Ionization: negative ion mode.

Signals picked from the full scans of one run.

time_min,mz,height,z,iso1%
4.98,164.044,6.6e2,-,-
4.98,701.121,1.5e2,-,-
4.98,420.988,7.1e1,-,-
4.98,533.168,6.4e1,-,-
4.98,1126.057,6.0e1,-,-
4.98,728.059,5.1e1,-,-
4.98,187.943,4.5e1,-,-
4.99,133.013,8.2e2,1,8
4.99,115.002,3.3e2,-,-
5.00,463.944,6.0e1,-,-
5.02,494.081,6.7e1,-,-
5.02,137.011,4.8e1,-,-
5.07,357.135,1.3e2,-,-
5.09,389.126,4.8e1,-,-
5.10,207.030,7.5e1,-,-
5.12,416.109,7.7e1,-,-
5.18,678.134,6.4e1,-,-
5.26,775.249,8.7e1,-,-
5.26,116.928,5.9e1,-,-
5.27,789.220,9.4e1,-,-
5.27,500.159,9.3e1,-,-
5.28,462.091,9.8e2,1,19
5.28,478.088,6.4e2,1,21
5.34,821.326,7.2e1,1,54
5.34,235.098,5.0e1,-,-
5.34,439.159,4.8e1,-,-
5.35,837.320,8.4e1,1,38
5.40,799.217,4.7e1,-,-
5.41,500.158,1.1e2,1,37
5.41,385.134,6.1e1,-,-
5.43,591.169,1.2e3,1,32
5.43,691.100,7.3e1,-,-
5.66,225.113,6.0e1,1,15
5.71,508.103,5.1e1,-,-
5.73,775.322,9.5e1,1,52
5.73,601.270,8.0e1,1,44
5.74,591.171,1.2e3,1,28
5.74,367.108,6.0e1,-,-
5.75,367.101,4.9e1,-,-
5.76,736.096,1.3e2,1,29
5.76,691.097,5.4e1,-,-
5.87,137.009,4.3e1,-,-
5.94,519.320,6.1e1,-,-
5.99,1006.138,6.6e1,-,-
5.99,591.017,5.0e1,-,-
6.00,476.084,4.5e3,-,-
6.00,477.102,1.7e3,-,-
6.00,478.103,1.6e3,-,-
6.00,492.100,1.4e3,1,22
6.00,479.113,3.2e2,-,-
6.00,575.028,2.5e2,-,-
6.00,953.232,1.0e2,-,-
6.00,576.024,7.1e1,-,-
6.00,529.027,5.3e1,-,-
6.00,546.075,4.4e1,-,-
6.00,480.109,1.3e2,-,-
6.00,577.024,7.0e1,-,-
6.00,556.066,5.8e1,-,-
6.00,532.029,4.3e1,-,-
6.02,353.105,6.1e1,-,-
6.05,592.175,6.2e1,-,-
6.06,495.107,4.9e1,-,-
6.17,789.256,1.0e2,1,44
6.18,551.176,1.4e2,1,37
6.18,789.266,1.1e2,1,42
6.20,591.173,2.0e2,1,24
6.28,519.314,7.1e1,1,26
6.28,592.180,5.0e1,-,-
6.33,137.009,4.4e1,-,-
6.48,623.201,2.6e2,-,-
6.49,624.194,7.3e1,-,-
6.55,789.261,6.2e1,-,-
6.68,506.120,5.6e1,-,-
6.69,623.201,7.2e1,-,-
6.78,444.136,5.8e1,-,-
8.96,530.088,3.0e2,-,-
8.99,531.087,8.4e1,-,-
9.01,531.094,7.1e1,1,30
9.09,236.106,8.7e1,-,-
9.18,531.093,4.5e1,-,-
9.78,125.875,4.9e1,-,-
9.94,115.918,5.0e1,-,-
10.06,675.363,6.3e1,1,42
11.51,265.150,8.6e1,-,-
11.65,265.147,7.0e1,-,-
11.78,265.150,5.5e1,-,-
11.83,265.148,5.7e1,-,-
12.47,311.173,5.4e1,-,-
12.63,311.169,7.5e1,-,-
13.05,100.931,4.6e1,-,-
13.18,485.286,6.8e1,-,-
13.21,311.173,5.1e1,-,-
13.37,485.285,6.4e1,-,-
13.48,485.290,4.7e1,-,-
14.05,117.927,4.5e1,-,-
14.38,325.184,5.0e1,-,-
14.45,325.191,4.6e1,-,-
14.62,117.929,4.4e1,-,-
14.69,325.186,6.1e1,-,-
14.77,325.187,6.8e1,-,-
14.82,293.181,4.5e1,-,-
14.84,199.852,4.5e1,-,-
14.87,200.862,4.4e1,-,-
14.92,405.274,6.5e1,1,28
14.93,117.926,4.5e1,-,-
15.00,199.854,5.5e1,-,-
15.00,293.179,4.7e1,-,-
15.01,117.930,5.1e1,-,-
15.02,134.895,7.9e1,-,-
15.07,144.924,4.7e1,-,-
15.08,619.258,4.3e1,-,-
15.10,293.183,5.6e1,-,-
15.17,405.270,1.1e2,-,-
15.17,199.852,8.4e1,-,-
15.20,395.263,5.3e1,-,-
15.25,125.929,4.4e1,-,-
15.28,216.855,5.4e1,-,-
15.31,144.923,4.9e1,-,-
15.32,116.924,3.8e2,-,-
15.33,759.466,5.3e1,1,63
15.36,759.478,7.6e1,-,-
15.38,405.270,1.1e2,-,-
15.44,125.929,5.3e1,-,-
15.45,216.851,5.1e1,-,-
15.48,199.853,9.1e1,-,-
15.50,325.183,4.5e1,-,-
15.53,216.854,5.4e1,-,-
15.54,405.266,1.1e2,-,-
15.57,117.927,8.7e1,-,-
15.59,199.852,1.0e2,-,-
15.64,293.177,4.5e1,-,-
15.66,405.269,1.1e2,-,-
15.70,325.190,4.7e1,-,-
15.77,293.181,5.2e1,-,-
15.81,325.184,4.4e1,-,-
15.83,405.268,1.2e2,-,-
15.83,136.893,4.8e1,-,-
15.84,355.158,6.6e1,-,-
15.90,125.929,4.3e1,-,-
15.97,325.189,4.5e1,-,-
15.97,467.317,1.5e2,1,33
16.06,125.930,4.9e1,1,15
16.13,200.858,1.2e2,-,-
16.19,115.917,4.2e2,-,-
16.19,405.271,1.0e2,1,31
16.20,293.179,4.6e1,-,-
16.21,481.332,5.3e1,1,42
16.23,113.927,4.6e1,-,-
16.26,572.437,1.3e2,-,-
16.27,684.511,1.1e2,-,-
16.30,683.506,2.2e2,1,46
16.31,113.924,4.4e1,-,-
16.31,741.427,4.4e1,-,-
16.35,605.276,3.9e2,1,41
16.35,653.259,1.1e2,-,-
16.35,669.254,5.1e1,-,-
16.35,636.251,4.5e1,-,-
16.35,606.272,1.6e2,-,-
16.37,405.267,1.0e2,-,-
16.39,572.431,2.6e2,1,40
16.40,953.549,9.7e2,1,56
16.40,907.543,2.6e2,1,57
16.40,881.492,2.3e2,1,40
16.40,841.456,1.6e2,1,45
16.40,943.515,1.1e2,1,75
16.40,801.429,9.6e1,1,46
16.40,1025.482,6.1e1,-,-
16.40,144.923,5.5e1,-,-
16.40,909.526,4.9e1,-,-
16.41,847.430,1.1e2,-,-
16.44,423.329,7.2e1,-,-
16.45,495.314,1.9e2,-,-
16.47,200.858,1.2e2,-,-
16.49,113.927,4.4e1,-,-
16.52,199.852,8.2e1,-,-
16.52,523.341,5.5e1,-,-
16.58,451.320,8.9e2,1,35
16.62,467.347,7.2e1,-,-
16.71,199.851,5.8e1,-,-
16.77,805.620,6.1e1,1,63
16.79,915.608,5.7e1,1,55
16.84,199.851,6.5e1,-,-
16.84,136.892,5.2e1,-,-
16.86,451.329,8.8e1,-,-
16.90,437.342,4.5e2,1,32
16.90,405.270,1.0e2,1,27
16.91,144.925,4.5e1,-,-
16.93,199.852,6.7e1,-,-
16.96,513.303,1.0e2,1,26
16.96,640.377,8.5e1,-,-
16.97,719.435,1.3e3,1,46
16.97,679.405,8.9e2,-,-
16.97,685.380,5.7e2,1,39
16.97,781.464,5.2e2,1,53
16.97,681.414,1.1e2,-,-
16.97,846.421,7.1e1,-,-
16.97,737.363,5.1e1,-,-
16.97,835.525,4.9e1,-,-
16.98,791.472,1.1e4,-,-
16.98,792.494,5.1e3,1,25
16.98,745.489,6.5e2,1,51
16.98,1537.998,2.8e2,1,100
16.98,846.438,5.2e1,-,-
16.99,1491.992,2.1e2,1,82
16.99,837.504,9.6e1,1,59
16.99,277.218,9.2e1,1,29
16.99,795.493,7.1e1,-,-
16.99,249.187,6.8e1,-,-
16.99,725.415,5.2e1,1,56
16.99,819.488,4.9e1,-,-
17.00,680.409,3.5e2,-,-
17.00,639.376,2.0e2,-,-
17.00,765.440,7.4e1,-,-
17.01,808.487,1.3e2,1,54
17.01,655.373,6.2e1,-,-
17.01,979.570,8.1e1,-,-
17.01,755.412,6.5e1,-,-
17.02,613.319,6.4e1,-,-
17.04,971.548,1.1e2,1,72
17.04,495.346,9.9e1,-,-
17.04,998.573,5.9e1,1,71
17.05,465.332,1.8e3,1,30
17.05,981.578,7.2e2,1,56
17.05,935.575,1.6e2,1,54
17.05,1049.578,6.4e1,1,68
17.07,100.932,2.5e2,-,-
17.07,875.458,7.3e1,-,-
17.07,699.505,4.6e1,-,-
17.08,479.316,2.4e2,1,37
17.08,909.523,1.8e2,-,-
17.08,869.490,1.0e2,1,57
17.08,113.926,4.9e1,-,-
17.10,875.471,8.1e1,-,-
17.12,144.923,7.4e1,-,-
17.12,829.457,5.8e1,-,-
17.15,481.333,3.2e2,1,37
17.17,199.852,8.7e1,-,-
17.17,117.926,4.9e1,-,-
17.18,200.857,1.1e2,-,-
17.18,805.619,5.9e1,-,-
17.19,451.356,5.9e2,1,30
17.20,117.925,5.4e1,-,-
17.26,669.524,1.8e2,-,-
17.26,479.350,1.3e2,-,-
17.28,134.893,2.4e2,-,-
17.29,805.625,7.7e1,-,-
17.31,112.985,1.4e2,-,-
17.34,144.923,6.1e1,1,17
17.35,805.619,6.8e1,-,-
17.36,806.622,5.6e1,-,-
17.37,136.893,1.1e2,-,-
17.40,697.526,6.7e1,-,-
17.40,699.507,5.2e1,-,-
17.40,101.933,5.1e1,-,-
17.43,793.509,4.9e2,1,46
17.43,721.453,6.2e1,1,46
17.46,467.319,6.3e1,-,-
17.46,481.337,5.2e1,-,-
17.47,806.630,4.6e1,-,-
17.47,113.929,4.4e1,-,-
17.48,819.523,2.4e3,1,45
17.48,809.498,2.9e2,1,48
17.48,773.524,1.1e2,-,-
17.48,667.406,1.1e2,-,-
17.49,747.468,4.7e2,1,44
17.49,707.436,3.5e2,1,42
17.49,713.412,2.3e2,-,-
17.49,783.443,5.4e1,-,-
17.49,765.391,5.0e1,-,-
17.50,641.360,4.5e1,-,-
17.50,451.339,5.2e1,-,-
17.52,805.620,7.3e1,-,-
17.52,199.853,7.2e1,-,-
17.53,234.821,5.6e1,-,-
17.54,465.362,1.3e2,-,-
17.54,117.924,5.8e1,-,-
17.55,730.546,4.8e1,-,-
17.57,669.485,1.4e2,1,48
17.58,485.280,4.6e1,-,-
17.60,670.501,7.5e1,-,-
17.60,123.903,7.4e1,-,-
17.60,125.902,5.4e1,-,-
17.60,223.800,5.3e1,-,-
17.61,134.864,5.9e1,-,-
17.62,405.269,1.7e2,1,30
17.62,132.871,6.2e1,-,-
17.66,806.626,5.6e1,-,-
17.70,199.852,6.0e1,-,-
17.70,132.870,4.7e1,-,-
17.71,697.483,2.9e2,1,53
17.71,719.480,5.1e1,-,-
17.72,719.462,5.1e1,-,-
17.74,465.343,5.2e1,-,-
17.76,805.627,7.8e1,-,-
17.77,144.925,6.3e1,-,-
17.79,200.859,6.5e1,-,-
17.79,101.933,6.0e1,-,-
17.82,102.911,3.7e2,-,-
17.82,136.873,3.5e2,-,-
17.82,104.911,2.9e2,-,-
17.82,114.940,2.5e2,-,-
17.82,332.790,1.9e2,-,-
17.82,693.611,1.3e2,-,-
17.82,689.611,1.1e2,-,-
17.82,157.932,1.0e2,-,-
17.83,178.865,4.9e2,-,-
17.83,182.860,4.3e2,-,-
17.83,138.870,3.3e2,-,-
17.83,134.875,3.3e2,-,-
17.83,324.761,1.5e2,-,-
17.83,190.931,1.1e2,-,-
17.83,170.833,6.0e2,-,-
17.83,172.831,5.0e2,-,-
17.83,168.837,4.0e2,-,-
17.84,146.938,8.7e1,-,-
17.84,115.920,7.7e1,-,-
17.85,116.927,1.7e2,-,-
17.86,206.827,5.1e1,-,-
17.87,241.797,1.1e2,-,-
17.87,314.740,6.2e1,-,-
17.88,201.803,2.9e2,-,-
17.88,269.741,8.1e1,-,-
17.88,166.836,7.5e1,-,-
17.88,196.816,6.3e1,-,-
17.88,163.847,4.3e1,-,-
17.89,160.838,7.0e2,-,-
17.89,162.835,6.4e2,-,-
17.89,279.766,5.9e1,-,-
17.89,178.836,7.8e1,-,-
17.89,141.869,7.6e1,-,-
17.89,143.868,5.0e1,-,-
17.90,125.874,1.7e2,-,-
17.90,127.871,1.1e2,-,-
17.91,126.882,9.4e1,-,-
17.91,128.879,6.2e1,-,-
17.93,207.833,5.7e1,-,-
17.93,136.874,4.5e1,-,-
17.96,180.900,8.0e1,-,-
17.97,262.858,9.0e1,-,-
17.99,190.929,1.5e2,-,-
17.99,102.949,1.4e2,-,-
17.99,307.856,1.2e2,-,-
17.99,263.869,1.1e2,-,-
17.99,570.711,8.6e1,-,-
17.99,136.911,6.2e1,-,-
17.99,469.782,5.5e1,-,-
17.99,174.878,5.3e1,-,-
17.99,364.792,4.4e1,-,-
18.00,173.872,8.4e1,-,-
18.00,453.787,6.0e1,-,-
18.00,424.780,4.4e1,-,-
18.01,218.867,5.8e1,-,-
18.02,352.853,5.2e1,-,-
18.05,217.862,8.5e1,-,-
18.05,146.938,1.2e2,-,-
18.29,217.863,4.4e1,-,-
18.40,190.931,4.9e1,-,-
18.46,137.009,6.1e1,-,-
18.79,102.949,5.2e1,-,-
19.10,137.007,4.8e1,-,-
